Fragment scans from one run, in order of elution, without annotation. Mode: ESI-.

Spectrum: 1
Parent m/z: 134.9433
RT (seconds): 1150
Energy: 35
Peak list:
59.0133:100;
107.0360:41;
91.9540:40;
99.9256:40;
98.8914:38;
109.0575:37;
87.0082:33

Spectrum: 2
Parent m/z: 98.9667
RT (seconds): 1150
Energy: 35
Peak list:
60.9926:100;
59.0134:40;
66.9778:24;
66.0059:24;
73.0775:24

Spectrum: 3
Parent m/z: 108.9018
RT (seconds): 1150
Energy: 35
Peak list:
62.5515:100;
74.2648:92;
98.5082:91;
54.4733:83;
51.2652:78;
55.7223:77;
79.2611:74;
97.4955:71

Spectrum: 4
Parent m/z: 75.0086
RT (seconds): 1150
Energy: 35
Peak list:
75.0082:100;
57.1694:33;
72.8724:30;
60.8843:29;
54.1348:28

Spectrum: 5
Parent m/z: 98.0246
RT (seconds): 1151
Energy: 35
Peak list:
51.3331:100;
66.4295:98

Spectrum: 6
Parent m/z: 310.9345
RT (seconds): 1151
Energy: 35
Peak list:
59.0134:100;
183.0116:51;
127.1634:28;
57.0444:23;
97.1026:22;
51.8993:22;
95.1009:22

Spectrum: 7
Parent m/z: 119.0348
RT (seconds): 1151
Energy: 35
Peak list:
59.0135:100

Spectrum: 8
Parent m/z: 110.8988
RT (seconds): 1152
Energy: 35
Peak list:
96.5120:100;
63.1175:96;
60.4221:96;
66.3162:90;
55.9822:86;
60.8746:86;
63.3041:85;
64.8436:79

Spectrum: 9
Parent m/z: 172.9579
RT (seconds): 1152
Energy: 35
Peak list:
154.9466:100;
68.0103:38;
60.9573:37;
135.9587:35;
59.0346:33;
90.1076:32

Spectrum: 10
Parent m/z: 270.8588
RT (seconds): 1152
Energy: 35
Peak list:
59.0134:100;
198.0484:97;
164.1260:89;
221.1481:89;
148.9860:82

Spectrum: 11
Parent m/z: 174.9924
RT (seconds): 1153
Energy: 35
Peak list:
59.0135:100;
90.7325:19;
150.0091:19;
84.6853:17;
58.5246:17;
59.1260:17;
55.4423:17;
74.4644:16

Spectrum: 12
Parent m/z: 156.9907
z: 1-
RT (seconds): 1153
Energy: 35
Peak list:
59.0135:100

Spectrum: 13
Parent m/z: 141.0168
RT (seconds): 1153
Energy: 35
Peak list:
59.0135:100

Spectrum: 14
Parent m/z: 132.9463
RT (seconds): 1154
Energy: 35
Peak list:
59.0135:100;
69.1869:22;
126.1512:20;
109.4659:19;
112.8773:18;
64.6874:17;
64.2187:16

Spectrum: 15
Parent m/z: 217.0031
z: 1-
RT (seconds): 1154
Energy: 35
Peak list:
59.0135:100;
174.9920:27;
73.0987:7;
212.1324:6

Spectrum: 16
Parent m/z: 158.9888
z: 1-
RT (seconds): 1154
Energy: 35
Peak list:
59.0135:100;
61.0176:5

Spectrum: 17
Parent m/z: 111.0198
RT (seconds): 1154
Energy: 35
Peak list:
111.0194:100;
68.7405:49;
79.6110:44;
64.1171:40;
86.6161:37;
50.6398:37;
56.4029:36;
66.4482:35;
61.5324:35;
97.1539:34

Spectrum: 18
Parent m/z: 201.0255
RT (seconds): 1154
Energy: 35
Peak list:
59.0135:100;
173.5429:23;
72.9010:12;
118.9940:12;
171.4088:11;
50.1956:11;
64.3634:10;
57.8325:10;
51.3347:9;
75.7309:9

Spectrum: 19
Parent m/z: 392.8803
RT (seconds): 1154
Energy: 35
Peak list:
59.0136:100;
149.9984:29;
149.9793:23;
277.2027:21;
343.7323:21;
209.9767:21;
150.0760:20;
97.9190:19;
222.7479:19

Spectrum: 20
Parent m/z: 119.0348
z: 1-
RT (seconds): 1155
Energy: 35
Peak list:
59.0135:100

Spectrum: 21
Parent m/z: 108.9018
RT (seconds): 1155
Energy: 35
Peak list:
51.1979:100;
89.0158:97;
98.7305:95;
93.5555:93;
71.3761:91;
107.3355:86;
68.7072:85;
70.7298:84;
93.3399:82

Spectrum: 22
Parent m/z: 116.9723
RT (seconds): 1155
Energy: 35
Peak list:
59.0134:100;
75.0082:41;
73.0291:38;
93.9966:34

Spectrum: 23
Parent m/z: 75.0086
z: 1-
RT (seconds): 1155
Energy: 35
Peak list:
75.0082:100;
52.1045:32;
69.5481:29;
72.7519:28;
64.9527:27

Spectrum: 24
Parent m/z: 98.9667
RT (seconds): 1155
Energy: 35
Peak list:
60.9928:100;
59.0134:28;
76.0830:18;
58.0816:17;
73.8864:17;
80.0609:16

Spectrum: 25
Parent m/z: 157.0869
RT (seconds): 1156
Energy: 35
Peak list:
59.0135:100

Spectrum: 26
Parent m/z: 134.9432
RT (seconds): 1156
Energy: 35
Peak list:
59.0134:100;
99.9253:72;
65.8783:59;
69.6324:56;
76.3978:52;
73.4402:52;
81.6801:46;
54.7236:45;
70.2869:43

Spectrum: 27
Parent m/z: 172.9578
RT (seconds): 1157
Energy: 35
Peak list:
154.9468:100;
59.0135:29;
62.0812:22;
60.0633:20

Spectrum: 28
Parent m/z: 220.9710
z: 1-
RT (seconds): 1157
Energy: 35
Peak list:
59.0134:100;
179.8592:54;
205.1229:50;
138.9256:48;
78.0484:44

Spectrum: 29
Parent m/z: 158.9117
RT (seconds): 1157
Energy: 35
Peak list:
59.0135:100;
60.0167:7;
61.0176:6

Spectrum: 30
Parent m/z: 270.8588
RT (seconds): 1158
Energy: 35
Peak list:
225.9294:100;
235.1807:99;
118.9151:97;
186.1199:92;
61.0606:91;
177.8989:87;
52.0114:81;
94.0637:81;
122.9876:79;
54.9078:75

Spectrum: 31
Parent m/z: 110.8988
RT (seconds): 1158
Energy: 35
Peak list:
86.9480:100;
64.8856:97

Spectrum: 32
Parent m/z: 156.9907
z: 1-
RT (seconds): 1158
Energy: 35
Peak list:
59.0135:100

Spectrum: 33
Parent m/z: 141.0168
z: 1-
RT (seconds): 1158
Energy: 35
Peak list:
59.0135:100

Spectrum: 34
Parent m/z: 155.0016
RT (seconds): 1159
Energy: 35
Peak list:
59.0135:100

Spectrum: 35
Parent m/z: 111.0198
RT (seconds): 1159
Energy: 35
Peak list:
111.0194:100;
54.5965:60;
78.8470:54;
91.7672:51;
63.6616:48

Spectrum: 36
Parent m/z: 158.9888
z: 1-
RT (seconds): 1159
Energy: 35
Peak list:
59.0135:100;
61.0176:7

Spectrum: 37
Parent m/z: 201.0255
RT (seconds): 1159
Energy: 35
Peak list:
59.0135:100;
132.1557:10;
58.0236:9;
54.8911:9;
85.9498:9

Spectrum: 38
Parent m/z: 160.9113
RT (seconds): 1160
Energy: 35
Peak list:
59.0134:100;
61.9879:48;
149.9845:45;
92.9755:36;
104.8984:33;
121.9374:33;
80.0252:30

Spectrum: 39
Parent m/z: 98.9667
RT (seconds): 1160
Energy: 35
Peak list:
60.9925:100;
59.0133:61;
55.5793:28

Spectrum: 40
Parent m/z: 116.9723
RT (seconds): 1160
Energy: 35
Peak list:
59.0133:100;
73.0289:46;
98.6322:40;
50.2581:32;
82.1258:31;
73.1228:31;
58.1529:31;
111.5276:30;
53.4194:29;
55.3150:28

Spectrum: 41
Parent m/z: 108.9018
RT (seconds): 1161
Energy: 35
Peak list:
105.6136:100;
55.5124:96;
106.4899:92;
53.4366:87;
68.0081:84;
51.9375:80

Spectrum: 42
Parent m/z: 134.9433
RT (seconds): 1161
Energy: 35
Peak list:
59.0135:100;
107.0358:80;
62.9089:60;
129.8709:55

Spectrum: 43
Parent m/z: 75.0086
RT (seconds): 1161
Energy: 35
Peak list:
75.0082:100;
62.5041:37;
51.3392:34

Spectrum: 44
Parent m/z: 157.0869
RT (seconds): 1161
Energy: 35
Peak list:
59.0135:100

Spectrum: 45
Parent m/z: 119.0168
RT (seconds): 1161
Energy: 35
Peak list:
59.0135:100

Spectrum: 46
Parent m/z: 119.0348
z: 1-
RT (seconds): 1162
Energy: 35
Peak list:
59.0135:100

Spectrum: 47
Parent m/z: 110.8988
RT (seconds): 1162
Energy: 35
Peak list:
82.9949:100;
53.4387:96;
68.2270:94;
54.5186:93;
60.5689:91;
54.8888:90;
105.8080:88;
55.1287:85;
61.0661:84;
51.3006:84

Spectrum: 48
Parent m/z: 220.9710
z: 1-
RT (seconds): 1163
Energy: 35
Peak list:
59.0135:100;
166.9833:72;
62.9174:37

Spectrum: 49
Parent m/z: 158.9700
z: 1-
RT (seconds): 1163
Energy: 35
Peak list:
59.0135:100;
61.0175:5

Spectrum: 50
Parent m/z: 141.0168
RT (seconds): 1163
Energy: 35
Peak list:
59.0135:100

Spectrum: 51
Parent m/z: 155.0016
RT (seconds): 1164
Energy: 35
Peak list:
59.0135:100

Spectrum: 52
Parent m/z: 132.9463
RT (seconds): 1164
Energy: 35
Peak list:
59.0136:100;
60.0565:23;
66.9232:20;
89.9074:20

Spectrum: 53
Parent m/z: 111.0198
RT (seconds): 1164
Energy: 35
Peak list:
111.0192:100;
75.0567:51;
101.7344:49;
73.2850:48;
58.5979:46;
82.6334:46;
75.5938:45;
60.3571:44

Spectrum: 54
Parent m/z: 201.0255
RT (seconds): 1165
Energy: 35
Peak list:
59.0135:100;
173.5538:75;
64.9660:21;
113.7916:21;
151.6460:20;
52.5959:19;
58.9697:18;
51.2974:18;
57.4505:18;
75.7567:17

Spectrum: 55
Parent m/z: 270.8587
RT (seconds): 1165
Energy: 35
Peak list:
175.9677:100;
59.0134:82;
73.0704:73;
53.8935:67;
250.7174:66

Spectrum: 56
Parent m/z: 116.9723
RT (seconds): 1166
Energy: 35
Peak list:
59.0134:100;
73.0291:47;
99.9253:41;
55.0604:29;
110.9024:28

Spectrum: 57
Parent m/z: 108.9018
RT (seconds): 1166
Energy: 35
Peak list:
86.3284:100;
77.0827:91;
87.0022:90;
60.5496:83

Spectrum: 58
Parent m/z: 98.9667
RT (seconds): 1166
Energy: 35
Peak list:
60.9928:100;
59.0134:43;
83.0427:25;
69.3390:24;
92.4546:24;
66.2900:23;
80.2722:23

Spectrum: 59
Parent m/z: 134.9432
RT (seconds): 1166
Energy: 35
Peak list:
59.0134:100;
110.0288:50;
91.1037:48

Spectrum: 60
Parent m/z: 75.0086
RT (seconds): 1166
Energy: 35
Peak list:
75.0083:100;
60.1679:66;
64.9538:62;
55.4647:60;
69.0249:58;
57.8395:56

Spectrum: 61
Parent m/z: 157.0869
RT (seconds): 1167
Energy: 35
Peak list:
59.0135:100

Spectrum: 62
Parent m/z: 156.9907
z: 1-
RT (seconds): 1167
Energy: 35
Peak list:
59.0135:100

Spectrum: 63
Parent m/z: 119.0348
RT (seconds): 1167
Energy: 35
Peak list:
59.0135:100

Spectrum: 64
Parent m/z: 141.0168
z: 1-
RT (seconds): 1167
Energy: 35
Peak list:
59.0135:100

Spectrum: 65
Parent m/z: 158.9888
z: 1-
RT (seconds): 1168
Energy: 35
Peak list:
59.0135:100

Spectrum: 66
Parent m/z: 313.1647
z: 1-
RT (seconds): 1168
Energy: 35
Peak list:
313.1614:100;
185.0076:34;
253.2169:22;
184.0148:19;
186.0151:9;
302.1289:8;
59.0134:8;
281.0957:7;
50.8952:7

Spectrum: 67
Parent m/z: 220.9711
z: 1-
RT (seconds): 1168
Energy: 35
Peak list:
166.9832:100;
59.0136:91;
205.1230:64;
163.8515:53;
117.8624:49

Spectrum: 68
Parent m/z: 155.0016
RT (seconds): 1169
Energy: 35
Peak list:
59.0135:100

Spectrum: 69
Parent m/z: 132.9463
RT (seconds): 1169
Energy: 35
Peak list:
59.0135:100;
122.1644:21;
73.1336:20;
66.7416:19;
128.6091:19;
63.7830:18;
79.9368:17;
62.5749:16

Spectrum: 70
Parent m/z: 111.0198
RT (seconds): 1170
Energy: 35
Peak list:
111.0195:100;
53.4265:65;
91.1035:57;
60.6876:54;
69.6924:54;
51.8709:53;
72.6870:52;
94.8485:49;
56.4994:48;
53.6918:48

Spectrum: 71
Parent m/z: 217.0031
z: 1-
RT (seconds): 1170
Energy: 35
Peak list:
59.0135:100;
174.9913:21;
118.9181:16;
195.0421:15

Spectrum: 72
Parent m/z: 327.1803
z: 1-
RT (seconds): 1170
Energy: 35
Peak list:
327.1807:100;
185.0074:42;
184.0145:22;
155.1218:14;
281.2478:13;
322.1276:11;
185.0157:10;
172.8357:10;
107.0387:9;
108.9120:9

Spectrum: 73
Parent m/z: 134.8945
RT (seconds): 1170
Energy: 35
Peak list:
134.8943:100;
59.0135:44;
99.9252:40;
107.0357:21;
65.0140:18

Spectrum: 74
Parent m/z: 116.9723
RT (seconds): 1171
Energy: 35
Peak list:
59.0133:100;
99.9254:71;
71.0498:45;
86.9351:39;
88.0393:38

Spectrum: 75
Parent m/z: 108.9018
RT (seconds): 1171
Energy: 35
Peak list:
67.0297:100;
77.5643:75;
86.4750:63;
96.4281:61;
68.1791:55;
84.6097:55;
56.3414:54;
53.4758:53;
54.8932:52;
54.3651:52

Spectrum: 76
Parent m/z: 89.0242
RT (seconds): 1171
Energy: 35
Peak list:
89.0239:100;
76.4624:37;
65.7077:36;
53.8360:36;
69.6623:35;
69.8625:35;
67.7171:35;
50.5724:32;
84.3559:31

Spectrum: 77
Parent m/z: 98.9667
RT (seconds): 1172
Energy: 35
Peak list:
60.9927:100;
59.0134:82;
73.6081:37;
67.4073:37;
52.0911:36;
74.1922:35;
55.7048:35;
74.7495:29;
77.3669:28

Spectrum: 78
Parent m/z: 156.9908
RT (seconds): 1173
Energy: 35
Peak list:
59.0135:100

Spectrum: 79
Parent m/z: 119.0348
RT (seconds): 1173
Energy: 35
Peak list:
59.0135:100

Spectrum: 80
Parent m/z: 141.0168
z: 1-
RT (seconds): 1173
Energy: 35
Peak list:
59.0135:100

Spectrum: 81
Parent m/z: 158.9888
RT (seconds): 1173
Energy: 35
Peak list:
59.0135:100;
61.0176:5

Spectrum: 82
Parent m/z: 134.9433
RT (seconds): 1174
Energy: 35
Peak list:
99.9254:100;
59.0135:81;
53.0156:44;
118.1082:42;
68.9869:41;
68.9167:41;
88.0076:40

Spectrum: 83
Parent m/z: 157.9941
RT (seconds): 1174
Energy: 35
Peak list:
59.0135:100;
60.0169:29

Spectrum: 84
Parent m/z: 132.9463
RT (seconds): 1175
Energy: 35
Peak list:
59.0135:100;
59.8604:19;
128.0405:17;
77.6321:15;
67.0267:15

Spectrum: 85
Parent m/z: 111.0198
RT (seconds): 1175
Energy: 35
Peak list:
111.0196:100;
69.9728:58;
72.0605:52;
86.0330:51

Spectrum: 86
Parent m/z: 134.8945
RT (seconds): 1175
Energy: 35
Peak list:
134.8943:100;
59.0134:35;
65.0139:16;
71.9899:16;
83.9771:15;
53.0055:13

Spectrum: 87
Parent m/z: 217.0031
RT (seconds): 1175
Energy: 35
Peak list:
59.0135:100;
81.4498:19;
58.5757:17;
75.7179:16;
110.8911:15;
105.6534:15;
108.5277:15;
110.6102:14;
63.5665:14;
111.0100:13

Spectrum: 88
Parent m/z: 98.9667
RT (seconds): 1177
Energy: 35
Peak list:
60.9927:100;
59.0133:52;
73.9383:17;
94.8645:17

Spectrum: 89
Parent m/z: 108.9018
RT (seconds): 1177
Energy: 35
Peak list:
83.9107:100;
93.4256:88;
51.3463:85;
57.4859:84

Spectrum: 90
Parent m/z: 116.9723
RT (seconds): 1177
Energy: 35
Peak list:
59.0134:100;
99.9252:82;
73.0290:36;
54.0116:28;
62.0468:26

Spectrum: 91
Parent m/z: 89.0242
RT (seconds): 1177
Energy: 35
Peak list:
89.0240:100;
73.8409:48;
66.5186:44;
60.9489:43;
81.6271:41;
53.6256:39

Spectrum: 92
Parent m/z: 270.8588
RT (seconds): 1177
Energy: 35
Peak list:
59.0133:100;
58.1801:48;
59.1545:48;
66.3083:47;
234.6476:47;
86.2521:46;
142.7207:42;
108.5860:41;
100.4772:40;
109.8816:40

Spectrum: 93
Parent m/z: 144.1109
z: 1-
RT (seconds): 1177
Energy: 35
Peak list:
61.9879:100;
70.7343:71;
99.9877:71;
99.1611:65;
55.7025:62;
89.3866:62;
63.6208:60;
54.2828:60;
129.4919:58;
53.3673:57

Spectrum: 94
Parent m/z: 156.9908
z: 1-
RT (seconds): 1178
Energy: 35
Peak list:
59.0135:100

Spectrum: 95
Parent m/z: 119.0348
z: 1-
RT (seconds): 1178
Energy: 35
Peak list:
59.0135:100

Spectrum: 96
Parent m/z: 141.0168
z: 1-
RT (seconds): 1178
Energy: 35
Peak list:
59.0135:100

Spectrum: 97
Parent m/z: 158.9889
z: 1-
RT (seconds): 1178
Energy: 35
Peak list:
59.0135:100;
61.0176:6;
60.9926:5

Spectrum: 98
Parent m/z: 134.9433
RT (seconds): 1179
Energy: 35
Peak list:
99.9253:100;
59.0133:71;
107.0357:60;
71.0485:42;
87.8692:40;
92.0250:37;
80.0837:37

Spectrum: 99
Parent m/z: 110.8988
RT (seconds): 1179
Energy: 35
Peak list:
71.0275:100;
59.4925:83;
56.1636:80;
102.0627:77;
64.7850:76;
97.8057:74;
57.1800:73

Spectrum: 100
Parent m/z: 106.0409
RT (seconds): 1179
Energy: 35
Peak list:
59.0135:100;
65.0140:29;
60.0167:15;
106.0405:11;
90.9951:9;
67.0925:9

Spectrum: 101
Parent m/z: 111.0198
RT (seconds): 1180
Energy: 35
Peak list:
111.0194:100;
78.1480:99;
52.2624:96;
58.0563:90;
69.7032:87;
86.0793:85;
60.6126:85;
106.2368:82;
95.6653:79

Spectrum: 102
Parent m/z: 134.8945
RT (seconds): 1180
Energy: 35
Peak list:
134.8941:100;
99.9253:56;
59.0135:22;
62.9748:15;
57.0176:14

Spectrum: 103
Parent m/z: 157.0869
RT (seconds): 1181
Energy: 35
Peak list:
59.0135:100

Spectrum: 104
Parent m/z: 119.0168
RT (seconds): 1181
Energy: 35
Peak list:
59.0136:100

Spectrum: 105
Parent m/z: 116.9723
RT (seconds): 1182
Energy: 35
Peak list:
59.0133:100;
99.9254:71;
73.0289:44;
98.1026:33;
77.8941:28;
101.0206:27

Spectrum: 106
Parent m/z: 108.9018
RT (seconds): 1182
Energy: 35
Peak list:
76.5976:100;
55.6735:95;
50.3313:94;
91.8470:91;
80.6978:88;
105.9904:86;
103.5497:85;
64.0164:82;
51.2290:79;
78.0929:78

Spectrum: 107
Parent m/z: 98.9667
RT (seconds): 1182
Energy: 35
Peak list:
60.9926:100;
59.0134:70;
63.3027:26;
54.4906:24;
55.4117:23;
53.5999:22

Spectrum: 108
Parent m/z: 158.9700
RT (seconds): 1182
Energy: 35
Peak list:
59.0135:100;
61.0176:6

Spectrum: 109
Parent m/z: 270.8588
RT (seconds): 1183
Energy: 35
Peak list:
59.0132:100;
87.8021:85;
230.3934:67;
165.5408:61;
237.2645:57;
165.3090:57;
161.6590:53;
51.4096:53;
64.1105:52;
91.4590:51

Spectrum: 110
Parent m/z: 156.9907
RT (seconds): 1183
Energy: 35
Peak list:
59.0135:100

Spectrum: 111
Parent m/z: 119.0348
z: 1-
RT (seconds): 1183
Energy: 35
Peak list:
59.0135:100

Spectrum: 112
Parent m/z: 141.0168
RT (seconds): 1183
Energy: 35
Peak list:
59.0135:100

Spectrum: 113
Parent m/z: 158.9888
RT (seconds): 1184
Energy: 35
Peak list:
59.0135:100;
60.9926:4

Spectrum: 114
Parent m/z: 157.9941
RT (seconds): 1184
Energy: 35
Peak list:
59.0135:100;
60.0168:26

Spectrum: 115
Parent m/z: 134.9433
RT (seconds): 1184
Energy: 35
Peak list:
59.0134:100;
99.9251:81;
56.0490:29;
129.0660:28;
72.9762:27

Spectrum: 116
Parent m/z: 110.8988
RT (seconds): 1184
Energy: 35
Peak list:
58.0348:100;
97.9940:70;
60.0370:65

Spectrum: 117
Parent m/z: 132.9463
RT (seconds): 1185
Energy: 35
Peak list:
59.0135:100;
58.5488:13;
106.3021:13;
80.5954:13;
93.7817:13;
66.7366:13;
76.1949:13;
86.8467:12;
107.0869:12;
67.4272:11

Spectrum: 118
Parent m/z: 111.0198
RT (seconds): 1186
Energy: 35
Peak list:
111.0197:100;
51.7073:52;
79.9007:50;
95.1457:50;
94.3166:49;
76.5557:48;
76.2968:47;
59.6143:44;
70.2527:43;
72.3047:43

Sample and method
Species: Vibrio cholerae
MS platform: Thermo Fusion Orbitrap
Method: hilic neg
Material: bacterial cells
Strain: N16961 background
Run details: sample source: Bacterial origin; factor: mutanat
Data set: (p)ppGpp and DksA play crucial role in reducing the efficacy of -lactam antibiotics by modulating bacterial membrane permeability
